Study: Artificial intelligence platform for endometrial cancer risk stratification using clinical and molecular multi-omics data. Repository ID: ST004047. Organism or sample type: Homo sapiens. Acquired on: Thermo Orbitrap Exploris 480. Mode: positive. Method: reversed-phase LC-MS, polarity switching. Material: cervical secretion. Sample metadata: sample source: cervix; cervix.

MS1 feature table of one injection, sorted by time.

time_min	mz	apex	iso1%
4.32	260.186	1.4e6	-
4.32	88.023	1.3e6	-
4.32	271.116	4.1e5	-
4.32	411.224	3.6e5	-
4.32	264.181	3.0e5	-
4.32	602.374	2.5e5	-
4.32	433.206	2.4e5	-
4.33	249.112	2.7e6	15
4.33	605.220	1.2e6	34
4.33	458.296	2.7e5	-
4.33	532.777	2.4e5	-
4.34	476.225	6.7e5	49
4.34	248.128	4.7e5	-
4.34	667.341	4.3e5	-
4.34	784.355	3.8e5	-
4.34	359.229	3.4e5	-
4.34	736.432	3.0e5	-
4.34	801.735	2.5e5	-
4.34	472.971	2.5e5	-
4.35	696.437	3.9e6	33
4.35	348.722	1.5e6	23
4.35	701.393	9.7e5	35
4.35	340.209	8.8e5	29
4.35	351.200	3.9e5	-
4.35	344.254	2.8e5	-
4.35	689.322	2.6e5	-
4.36	357.236	4.8e5	-
4.36	534.348	4.0e5	-
4.36	530.272	3.9e5	35
4.36	372.259	2.4e5	-
4.37	734.028	7.4e5	89
4.37	293.147	4.1e5	-
4.37	467.743	3.7e5	68
4.37	598.301	3.5e5	-
4.37	803.377	3.3e5	-
4.37	801.447	3.0e5	-
4.38	209.117	6.1e5	-
4.38	279.171	4.3e5	-
4.38	730.409	2.5e5	-
4.39	740.464	2.9e6	39
